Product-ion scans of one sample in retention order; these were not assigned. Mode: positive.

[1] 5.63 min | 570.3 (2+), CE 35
{"mz": [561.9, 561.3, 548.5, 541.5, 539.6, 506.5, 505.8, 491.9, 483.0, 449.1, 440.4],
 "intensity": [5, 9, 3, 100, 7, 2, 4, 4, 7, 2, 3]}

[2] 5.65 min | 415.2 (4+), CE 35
{"mz": [576.4, 575.5, 566.5, 547.7, 546.9, 520.2, 504.1, 498.5, 494.7, 489.6, 473.8, 466.4, 399.4, 396.2],
 "intensity": [13, 100, 12, 30, 55, 28, 67, 23, 9, 9, 37, 23, 11, 27]}

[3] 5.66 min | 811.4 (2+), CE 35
{"mz": [1222.6, 1166.6, 1165.5, 1164.5, 1066.5, 1065.6, 793.5, 789.0, 788.3, 737.5, 736.7, 722.8, 680.4, 666.3],
 "intensity": [10, 6, 19, 8, 7, 6, 11, 6, 18, 36, 100, 11, 70, 18]}

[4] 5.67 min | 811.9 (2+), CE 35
{"mz": [1223.5, 1166.6, 1165.5, 1066.5, 794.1, 789.0, 737.5, 736.8, 728.3, 723.4, 680.9, 680.2, 667.0, 666.3],
 "intensity": [7, 20, 12, 7, 16, 27, 100, 55, 8, 12, 51, 32, 17, 9]}

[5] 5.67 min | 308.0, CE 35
{"mz": [280.1, 266.0, 245.2, 244.0, 223.1, 216.1, 209.2, 208.2, 202.0, 180.2, 175.0],
 "intensity": [100, 45, 16, 90, 2, 2, 8, 6, 30, 3, 7]}

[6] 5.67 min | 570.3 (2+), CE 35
{"mz": [561.9, 561.3, 548.3, 541.5, 540.0, 539.3, 506.0, 491.8, 483.0, 449.0, 408.4],
 "intensity": [5, 9, 2, 100, 2, 5, 7, 4, 6, 2, 2]}

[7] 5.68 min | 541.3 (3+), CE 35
{"mz": [737.4, 736.5, 680.0, 525.7, 509.6, 497.7, 491.3],
 "intensity": [3, 100, 6, 6, 7, 3, 12]}

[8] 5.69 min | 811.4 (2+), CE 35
{"mz": [1222.6, 1221.6, 1165.5, 1164.5, 1065.5, 793.2, 788.1, 737.4, 736.6, 728.1, 722.6, 680.9, 680.1, 666.1],
 "intensity": [5, 7, 9, 16, 7, 8, 19, 15, 100, 5, 13, 8, 52, 14]}

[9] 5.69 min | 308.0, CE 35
{"mz": [280.0, 265.9, 245.0, 244.0, 237.9, 223.0, 209.2, 208.1, 202.0, 180.2, 175.1],
 "intensity": [100, 48, 14, 91, 3, 2, 12, 8, 30, 4, 8]}

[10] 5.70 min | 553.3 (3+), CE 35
{"mz": [733.1, 690.4, 676.5, 668.1, 631.9, 621.9, 575.4, 541.9, 538.4, 533.9, 468.2, 456.9, 451.5, 425.9],
 "intensity": [21, 100, 27, 17, 49, 20, 31, 16, 15, 16, 19, 12, 17, 15]}

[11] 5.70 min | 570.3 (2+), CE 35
{"mz": [561.9, 561.3, 548.6, 541.5, 539.6, 506.4, 505.7, 492.0, 483.1, 408.5],
 "intensity": [5, 8, 2, 100, 6, 3, 4, 6, 6, 2]}

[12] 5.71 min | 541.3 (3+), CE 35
{"mz": [737.4, 736.5, 680.0, 626.3, 525.7, 509.6, 497.9, 491.3],
 "intensity": [2, 100, 4, 3, 5, 7, 4, 11]}

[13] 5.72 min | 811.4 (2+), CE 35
{"mz": [1222.6, 1166.5, 1165.6, 1164.6, 1066.5, 1065.5, 793.9, 788.4, 737.5, 736.7, 722.7, 680.5, 679.8, 666.2],
 "intensity": [7, 5, 15, 9, 7, 5, 8, 26, 25, 100, 11, 43, 15, 13]}

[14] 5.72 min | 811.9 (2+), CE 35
{"mz": [1166.5, 1165.5, 1164.6, 1066.5, 788.9, 738.0, 737.3, 736.7, 723.5, 722.8, 680.9, 680.2, 667.0, 666.2],
 "intensity": [18, 13, 10, 9, 34, 26, 100, 44, 15, 9, 56, 31, 15, 12]}

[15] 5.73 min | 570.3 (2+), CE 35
{"mz": [561.9, 561.3, 548.4, 541.5, 539.5, 505.9, 491.8, 483.4, 482.7, 449.1, 440.4],
 "intensity": [3, 7, 4, 100, 7, 6, 4, 2, 4, 3, 3]}

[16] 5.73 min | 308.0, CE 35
{"mz": [280.0, 266.0, 245.1, 244.1, 237.9, 216.1, 209.2, 208.0, 202.0, 175.1],
 "intensity": [100, 49, 8, 77, 4, 2, 9, 8, 32, 7]}

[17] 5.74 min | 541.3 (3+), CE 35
{"mz": [736.5, 680.1, 626.3, 525.8, 509.6, 497.7, 491.3],
 "intensity": [100, 7, 2, 4, 7, 4, 12]}

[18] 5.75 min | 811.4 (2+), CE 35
{"mz": [1222.5, 1166.5, 1165.5, 1164.5, 1066.5, 794.0, 793.2, 789.0, 788.3, 736.9, 722.8, 680.9, 680.2, 666.2],
 "intensity": [6, 6, 17, 7, 6, 7, 5, 6, 14, 100, 11, 15, 38, 15]}

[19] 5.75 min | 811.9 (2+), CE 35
{"mz": [1223.6, 1166.5, 1165.5, 1164.5, 1067.5, 794.1, 788.9, 737.5, 736.7, 723.2, 680.8, 679.8, 666.9, 666.0],
 "intensity": [7, 15, 12, 6, 7, 13, 28, 100, 36, 21, 59, 8, 11, 8]}

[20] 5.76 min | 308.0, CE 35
{"mz": [280.1, 266.0, 245.1, 244.1, 238.0, 223.2, 209.2, 208.1, 202.1, 180.2, 175.1],
 "intensity": [100, 48, 13, 93, 4, 2, 10, 7, 26, 3, 9]}

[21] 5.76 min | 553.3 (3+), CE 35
{"mz": [733.0, 701.5, 691.3, 690.5, 676.5, 631.9, 622.0, 575.4, 542.1, 538.5, 533.5, 529.5, 481.2, 457.2],
 "intensity": [26, 28, 21, 100, 37, 58, 31, 35, 26, 27, 24, 26, 21, 20]}

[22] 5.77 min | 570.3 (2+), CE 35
{"mz": [561.5, 541.5, 539.6, 505.9, 491.7, 482.9, 449.0],
 "intensity": [12, 100, 6, 8, 4, 6, 3]}

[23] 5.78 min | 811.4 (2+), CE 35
{"mz": [1222.6, 1165.6, 1164.6, 1066.5, 793.4, 789.0, 788.3, 737.5, 736.8, 723.5, 722.7, 680.9, 680.2, 666.4],
 "intensity": [8, 15, 7, 6, 13, 7, 17, 20, 100, 6, 12, 17, 49, 17]}

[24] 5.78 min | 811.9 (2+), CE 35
{"mz": [1223.5, 1166.5, 1165.5, 1067.5, 794.1, 789.6, 788.8, 737.4, 736.6, 723.6, 722.7, 681.0, 680.2, 666.9],
 "intensity": [7, 13, 11, 8, 14, 7, 17, 100, 22, 12, 5, 35, 31, 15]}

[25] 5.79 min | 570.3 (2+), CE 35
{"mz": [561.6, 541.5, 539.5, 506.0, 492.0, 483.1, 449.0, 408.4],
 "intensity": [11, 100, 6, 6, 4, 5, 2, 2]}

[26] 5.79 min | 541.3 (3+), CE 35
{"mz": [736.5, 680.5, 679.8, 626.3, 525.6, 509.7, 497.9, 491.3, 482.0, 456.1],
 "intensity": [100, 2, 4, 2, 6, 8, 5, 12, 2, 3]}

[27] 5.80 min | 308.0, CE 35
{"mz": [280.0, 265.9, 245.0, 244.1, 238.1, 216.1, 209.2, 208.1, 202.1, 180.1, 175.0],
 "intensity": [100, 52, 13, 93, 2, 2, 9, 8, 31, 3, 8]}

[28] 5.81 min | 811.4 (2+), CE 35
{"mz": [1222.5, 1165.5, 1164.5, 1066.5, 1065.6, 788.5, 737.5, 736.8, 728.0, 722.8, 680.5, 679.8, 666.9, 666.2],
 "intensity": [7, 21, 8, 7, 5, 22, 31, 100, 7, 14, 56, 15, 5, 14]}

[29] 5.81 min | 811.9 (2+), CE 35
{"mz": [1223.6, 1166.6, 1165.6, 1164.6, 794.5, 793.8, 788.9, 737.5, 736.8, 723.5, 680.9, 680.2, 666.8, 666.1],
 "intensity": [8, 20, 14, 8, 10, 7, 29, 100, 54, 12, 51, 26, 10, 8]}

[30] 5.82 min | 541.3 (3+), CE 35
{"mz": [736.5, 680.0, 525.7, 509.7, 497.9, 491.3],
 "intensity": [100, 7, 5, 7, 5, 11]}

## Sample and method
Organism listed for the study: Spinacia oleracea
Acquired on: LTQ-FT (Thermo Fisher Scientific)
Run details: organism: Spinacia oleracea; cultivar: Nihon; tissue: leaf
Study: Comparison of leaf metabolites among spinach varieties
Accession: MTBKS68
